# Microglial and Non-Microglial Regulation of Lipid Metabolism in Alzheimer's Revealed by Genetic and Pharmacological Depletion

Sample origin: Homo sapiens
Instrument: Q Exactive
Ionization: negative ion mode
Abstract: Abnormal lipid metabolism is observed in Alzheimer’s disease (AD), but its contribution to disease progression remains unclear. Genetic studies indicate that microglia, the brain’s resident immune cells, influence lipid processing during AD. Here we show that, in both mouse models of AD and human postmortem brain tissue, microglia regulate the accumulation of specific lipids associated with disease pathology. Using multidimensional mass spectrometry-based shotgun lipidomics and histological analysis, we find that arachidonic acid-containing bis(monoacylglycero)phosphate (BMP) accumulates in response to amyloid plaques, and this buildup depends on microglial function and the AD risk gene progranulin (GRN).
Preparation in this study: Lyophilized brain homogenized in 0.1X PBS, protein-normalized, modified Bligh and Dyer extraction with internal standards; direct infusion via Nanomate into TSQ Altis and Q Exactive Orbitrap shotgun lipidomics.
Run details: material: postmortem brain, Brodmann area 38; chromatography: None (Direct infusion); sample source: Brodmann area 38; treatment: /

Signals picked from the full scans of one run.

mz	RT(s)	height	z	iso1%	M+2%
834.264	87	4.0e4	-	-	-
792.930	88	7.1e4	-	-	-
908.632	88	6.1e4	-	-	-
745.551	88	5.9e4	-	-	-
805.600	88	4.7e4	-	-	-
557.304	88	4.5e4	-	-	-
781.513	88	7.6e4	-	-	-
724.426	88	4.8e4	-	-	-
727.541	89	6.0e4	-	-	-
620.351	89	5.2e4	-	-	-
857.566	89	5.8e4	-	-	-
680.569	89	5.1e4	-	-	-
810.938	89	4.2e4	-	-	-
854.575	89	4.2e4	-	-	-
841.570	90	7.8e4	-	-	-
775.525	90	6.5e4	-	-	-
580.860	90	6.2e4	-	-	-
602.514	90	6.1e4	-	-	-
948.833	90	5.9e4	-	-	-
996.554	90	5.5e4	-	-	-
658.438	90	5.4e4	-	-	-
848.799	90	3.9e4	-	-	-
764.003	91	7.0e4	-	-	-
660.547	91	6.5e4	-	-	-
800.516	91	6.5e4	-	-	-
766.564	91	5.9e4	-	-	-
728.553	91	5.9e4	-	-	-
970.931	91	5.7e4	-	-	-
849.504	91	5.7e4	-	-	-
717.520	91	5.6e4	-	-	-
752.553	91	5.5e4	-	-	-
908.529	91	5.4e4	-	-	-
581.509	91	5.3e4	-	-	-
777.504	91	5.1e4	-	-	-
678.390	91	4.6e4	-	-	-
768.386	91	3.9e4	-	-	-
871.562	91	5.9e4	-	-	-
960.926	91	5.8e4	-	-	-
844.539	91	5.4e4	-	-	-
843.530	91	5.2e4	-	-	-
876.928	91	5.1e4	-	-	-
626.945	91	4.1e4	-	-	-
678.356	92	7.7e4	-	-	-
582.373	92	7.2e4	-	-	-
854.547	92	6.6e4	-	-	-
696.366	92	5.4e4	-	-	-
892.479	92	5.3e4	-	-	-
613.381	92	4.9e4	-	-	-
643.377	92	4.3e4	-	-	-
868.526	92	5.9e4	-	-	-
771.528	94	7.6e4	-	-	-
864.495	94	7.1e4	-	-	-
943.795	94	6.2e4	-	-	-
691.522	94	5.2e4	-	-	-
762.514	94	5.0e4	-	-	-
699.490	95	7.3e4	-	-	-
893.614	95	6.3e4	-	-	-
636.345	95	5.3e4	-	-	-
786.559	95	5.1e4	-	-	-
676.943	95	4.8e4	-	-	-
607.883	95	7.4e4	-	-	-
811.561	95	6.1e4	-	-	-
651.401	95	5.5e4	-	-	-
805.600	95	5.4e4	-	-	-
563.499	95	4.3e4	-	-	-
598.355	95	4.3e4	-	-	-
818.497	96	5.5e4	-	-	-
803.514	96	4.9e4	-	-	-
932.504	96	4.8e4	-	-	-
648.382	96	4.3e4	-	-	-
566.537	96	4.3e4	-	-	-
551.185	96	7.3e4	-	-	-
792.930	96	7.2e4	-	-	-
584.351	96	7.1e4	-	-	-
741.010	96	6.6e4	-	-	-
871.562	96	5.8e4	-	-	-
968.935	96	5.6e4	-	-	-
805.551	96	5.0e4	-	-	-
912.479	96	4.9e4	-	-	-
743.536	97	5.3e4	-	-	-
634.331	97	7.1e4	-	-	-
700.981	97	7.0e4	-	-	-
593.231	97	6.7e4	-	-	-
809.566	97	6.4e4	-	-	-
583.467	97	5.8e4	-	-	-
842.540	97	4.8e4	-	-	-
753.011	98	7.5e4	-	-	-
885.598	98	7.1e4	-	-	-
773.486	98	6.5e4	-	-	-
853.838	98	6.4e4	-	-	-
752.543	98	6.3e4	-	-	-
900.616	98	6.2e4	-	-	-
608.520	98	5.1e4	-	-	-
766.564	98	5.7e4	-	-	-
611.498	99	3.7e4	-	-	-
724.426	99	7.4e4	-	-	-
772.479	99	5.9e4	-	-	-
780.577	99	5.1e4	-	-	-
821.849	99	4.5e4	-	-	-
854.546	100	7.3e4	-	-	-
783.494	100	6.3e4	-	-	-
852.496	100	5.7e4	-	-	-
900.516	100	5.7e4	-	-	-
824.569	100	5.1e4	-	-	-
880.563	100	4.5e4	-	-	-
762.514	100	4.4e4	-	-	-
676.943	100	5.0e4	-	-	-
858.464	102	6.6e4	-	-	-
772.542	102	6.5e4	-	-	-
752.554	102	6.3e4	-	-	-
828.453	102	5.6e4	-	-	-
685.538	102	5.2e4	-	-	-
723.450	102	6.5e4	-	-	-
684.581	102	4.6e4	-	-	-
906.514	102	4.4e4	-	-	-
946.484	102	4.2e4	-	-	-
852.529	103	5.6e4	-	-	-
835.568	103	5.2e4	-	-	-
843.586	104	7.8e4	-	-	-
914.631	104	7.6e4	-	-	-
773.486	104	7.2e4	-	-	-
727.541	104	7.1e4	-	-	-
675.365	104	6.8e4	-	-	-
881.492	104	6.7e4	-	-	-
863.613	104	6.7e4	-	-	-
996.555	104	6.7e4	-	-	-
872.529	104	6.4e4	-	-	-
741.010	104	6.2e4	-	-	-
915.580	104	5.3e4	-	-	-
581.509	104	5.1e4	-	-	-
932.503	104	4.9e4	-	-	-
934.523	104	4.9e4	-	-	-
706.387	104	4.7e4	-	-	-
963.482	104	7.0e4	-	-	-
834.262	104	6.9e4	-	-	-
908.632	104	5.9e4	-	-	-
980.559	104	5.6e4	-	-	-
692.461	104	5.1e4	-	-	-
764.004	104	5.0e4	-	-	-
847.524	104	4.7e4	-	-	-
908.528	105	6.8e4	-	-	-
682.440	106	6.9e4	-	-	-
588.501	106	5.9e4	-	-	-
717.520	106	5.5e4	-	-	-
805.600	106	5.0e4	-	-	-
566.518	106	4.6e4	-	-	-
831.531	106	4.6e4	-	-	-
983.838	106	4.4e4	-	-	-
818.497	107	4.9e4	-	-	-
766.389	107	6.0e4	-	-	-
729.010	107	5.5e4	-	-	-
756.376	107	5.1e4	-	-	-
783.530	107	5.0e4	-	-	-
892.479	107	4.7e4	-	-	-
651.401	107	4.1e4	-	-	-
701.487	108	6.3e4	-	-	-
759.494	108	5.5e4	-	-	-
843.530	108	4.4e4	-	-	-
893.529	108	6.9e4	-	-	-
777.504	108	6.5e4	-	-	-
809.566	108	6.0e4	-	-	-
785.546	108	6.0e4	-	-	-
717.465	108	5.9e4	-	-	-
712.435	108	5.8e4	-	-	-
775.525	108	5.2e4	-	-	-
869.547	108	4.5e4	-	-	-
696.366	108	3.9e4	-	-	-
893.613	109	6.3e4	-	-	-
823.561	109	6.1e4	-	-	-
626.946	109	5.2e4	-	-	-
664.342	110	7.1e4	-	-	-
943.794	110	6.3e4	-	-	-
847.524	110	6.2e4	-	-	-
745.552	110	5.9e4	-	-	-
836.936	110	5.1e4	-	-	-
868.526	110	7.5e4	1	76	-
842.926	110	7.2e4	-	-	-
807.567	110	6.5e4	-	-	-
581.868	110	6.0e4	-	-	-
602.514	110	5.6e4	-	-	-
659.380	110	5.1e4	-	-	-
803.513	110	5.1e4	-	-	-
772.543	111	6.0e4	-	-	-
900.616	111	4.8e4	-	-	-
900.513	111	7.8e4	-	-	-
996.555	111	5.3e4	-	-	-
932.468	112	5.8e4	-	-	-
844.539	112	5.6e4	-	-	-
551.185	113	7.4e4	-	-	-
593.565	113	7.0e4	-	-	-
630.535	113	6.6e4	-	-	-
740.480	113	6.0e4	-	-	-
942.919	113	5.5e4	-	-	-
636.346	113	5.1e4	-	-	-
968.935	113	6.2e4	-	-	-
805.550	113	5.1e4	-	-	-
744.511	113	4.6e4	-	-	-
783.531	113	4.1e4	-	-	-
762.514	114	5.2e4	-	-	-
563.498	114	5.4e4	-	-	-
651.401	114	4.8e4	-	-	-
849.504	115	6.3e4	-	-	-
678.356	115	5.3e4	-	-	-
742.933	116	6.4e4	-	-	-
581.868	117	7.1e4	-	-	-
618.875	117	6.6e4	-	-	-
824.569	117	6.2e4	-	-	-
607.883	117	5.8e4	-	-	-
810.938	117	5.5e4	-	-	-
892.479	117	5.2e4	-	-	-
863.613	118	7.4e4	-	-	-
712.434	118	6.6e4	-	-	-
701.487	118	6.2e4	-	-	-
759.530	118	6.2e4	-	-	-
835.568	118	6.0e4	-	-	-
684.581	118	5.3e4	-	-	-
785.546	118	5.3e4	-	-	-
773.486	118	5.2e4	-	-	-
709.457	118	5.1e4	-	-	-
682.440	118	5.1e4	-	-	-
685.538	118	4.0e4	-	-	-
831.530	119	4.6e4	-	-	-
771.528	119	4.4e4	-	-	-
723.450	119	6.8e4	-	-	-
701.414	119	6.0e4	-	-	-
800.516	119	5.3e4	-	-	-
691.521	119	4.8e4	-	-	-
710.945	119	4.7e4	-	-	-
908.530	119	4.3e4	-	-	-
893.613	120	7.5e4	-	-	-
787.847	120	7.4e4	-	-	-
834.262	120	4.4e4	-	-	-
613.381	120	5.9e4	-	-	-
963.482	120	5.4e4	-	-	-
777.520	120	5.0e4	-	-	-
718.460	121	7.5e4	-	-	-
768.950	121	6.6e4	-	-	-
872.834	121	6.4e4	-	-	-
752.548	121	6.0e4	-	-	-
864.495	121	5.9e4	-	-	-
852.528	121	5.9e4	-	-	-
576.949	121	5.8e4	-	-	-
620.351	121	5.5e4	-	-	-
675.364	121	5.2e4	-	-	-
834.783	121	5.1e4	-	-	-
579.273	121	4.9e4	-	-	-
774.498	121	4.9e4	-	-	-
626.946	121	4.9e4	-	-	-
783.494	122	6.4e4	-	-	-
934.934	122	6.0e4	-	-	-
915.580	122	5.8e4	-	-	-
743.535	122	6.5e4	-	-	-
772.981	122	6.3e4	-	-	-
602.514	122	5.0e4	-	-	-
582.373	122	4.8e4	-	-	-
828.453	122	4.4e4	-	-	-
792.509	123	7.4e4	-	-	-
694.950	123	6.5e4	-	-	-
869.528	123	6.3e4	-	-	-
583.467	123	5.7e4	-	-	-
858.464	123	5.7e4	-	-	-
581.509	123	5.4e4	-	-	-
880.563	123	4.6e4	-	-	-
775.525	123	6.7e4	-	-	-
593.231	123	6.3e4	-	-	-
740.480	123	5.9e4	-	-	-
766.389	123	5.3e4	-	-	-
980.559	123	5.2e4	-	-	-
643.377	123	4.2e4	-	-	-
887.471	126	3.5e4	-	-	-
675.365	126	4.9e4	-	-	-
659.380	127	6.7e4	-	-	-
857.566	127	5.4e4	-	-	-
946.485	128	5.1e4	-	-	-
552.268	128	7.5e4	-	-	-
582.278	128	7.4e4	-	-	-
843.587	128	6.7e4	-	-	-
872.529	128	6.5e4	-	-	-
849.504	128	6.0e4	-	-	-
869.528	128	5.8e4	-	-	-
800.516	128	5.1e4	-	-	-
844.539	128	4.8e4	-	-	-
771.528	128	4.8e4	-	-	-
893.529	128	4.7e4	-	-	-
573.479	128	4.4e4	-	-	-
604.860	129	7.7e4	-	-	-
743.536	129	7.7e4	-	-	-
626.946	129	7.3e4	-	-	-
702.509	129	7.0e4	-	-	-
885.598	129	6.0e4	-	-	-
634.331	129	5.7e4	-	-	-
566.537	129	5.6e4	-	-	-
698.965	129	5.3e4	-	-	-
943.796	129	5.3e4	-	-	-
942.919	129	5.2e4	-	-	-
810.938	129	4.9e4	-	-	-
696.366	129	7.7e4	-	-	-
932.469	129	7.4e4	-	-	-
712.434	129	7.2e4	-	-	-
740.480	129	6.1e4	-	-	-
854.547	129	5.6e4	-	-	-
872.833	129	4.9e4	-	-	-
843.530	130	5.9e4	-	-	-
852.496	130	4.5e4	-	-	-
932.503	130	4.2e4	-	-	-
823.560	130	7.3e4	-	-	-
723.451	130	6.5e4	-	-	-
775.525	130	5.3e4	-	-	-
791.498	130	4.3e4	-	-	-
869.547	131	5.2e4	-	-	-
818.497	131	6.1e4	-	-	-
836.936	132	6.8e4	-	-	-
887.471	132	6.7e4	-	-	-
846.553	132	6.4e4	-	-	-
963.482	132	6.3e4	-	-	-
773.988	132	5.3e4	-	-	-
580.358	133	7.3e4	-	-	-
983.838	133	6.8e4	-	-	-
768.950	133	6.3e4	-	-	-
581.868	133	6.1e4	-	-	-
948.833	133	6.0e4	-	-	-
682.440	133	5.6e4	-	-	-
764.003	133	7.1e4	-	-	-
636.346	133	6.6e4	-	-	-
980.560	133	6.2e4	-	-	-
934.934	133	6.2e4	-	-	-
892.479	133	5.8e4	-	-	-
616.860	133	5.6e4	-	-	-
715.500	133	5.1e4	-	-	-
603.317	134	7.7e4	-	-	-
838.585	134	7.6e4	-	-	-
772.542	134	6.7e4	-	-	-
581.509	134	6.5e4	-	-	-
740.479	134	6.4e4	-	-	-
620.351	134	6.1e4	-	-	-
785.546	134	6.0e4	-	-	-
643.428	134	5.6e4	-	-	-
900.616	134	5.2e4	-	-	-
718.459	134	6.5e4	-	-	-
556.299	134	6.3e4	-	-	-
994.469	134	5.9e4	-	-	-
908.632	134	5.6e4	-	-	-
674.479	134	5.4e4	-	-	-
844.598	134	5.3e4	-	-	-
608.280	134	4.9e4	-	-	-
576.949	135	6.3e4	-	-	-
849.503	136	4.7e4	-	-	-
607.883	136	7.6e4	-	-	-
864.495	136	7.0e4	-	-	-
766.564	136	6.4e4	-	-	-
821.849	136	5.4e4	-	-	-
771.528	136	5.1e4	-	-	-
724.444	136	4.9e4	-	-	-
651.401	136	4.8e4	-	-	-
566.437	136	3.9e4	-	-	-
908.529	137	6.1e4	-	-	-
773.486	137	5.8e4	-	-	-
658.439	137	5.1e4	-	-	-
692.461	137	4.6e4	-	-	-
903.535	137	4.5e4	-	-	-
723.257	137	3.9e4	-	-	-
736.386	137	4.7e4	-	-	-
766.389	138	5.1e4	-	-	-
783.493	138	7.0e4	-	-	-
563.499	138	6.7e4	-	-	-
675.364	138	6.4e4	-	-	-
678.468	138	5.2e4	-	-	-
777.520	138	4.7e4	-	-	-
583.467	139	7.8e4	-	-	-
664.341	139	7.5e4	-	-	-
714.392	139	7.5e4	-	-	-
881.492	139	7.3e4	-	-	-
696.366	139	7.0e4	-	-	-
646.366	139	6.1e4	-	-	-
643.377	139	5.9e4	-	-	-
841.529	139	5.4e4	-	-	-
831.530	139	5.4e4	-	-	-
593.565	139	7.3e4	-	-	-
885.598	139	5.5e4	-	-	-
624.947	140	4.5e4	-	-	-
900.616	141	5.8e4	-	-	-
700.981	141	6.9e4	-	-	-
785.547	142	5.8e4	-	-	-
805.551	142	5.0e4	-	-	-
664.341	143	6.0e4	-	-	-
876.929	143	7.6e4	-	-	-
698.965	143	7.0e4	-	-	-
604.860	143	5.4e4	-	-	-
699.490	143	5.3e4	-	-	-
847.524	143	5.2e4	-	-	-
593.231	143	5.2e4	-	-	-
863.613	143	5.0e4	-	-	-
783.494	144	6.9e4	-	-	-
887.470	144	6.3e4	-	-	-
843.586	144	6.0e4	-	-	-
650.361	144	4.5e4	-	-	-
823.561	145	7.4e4	-	-	-
552.268	145	7.4e4	-	-	-
801.540	145	7.3e4	-	-	-
864.495	145	7.2e4	-	-	-
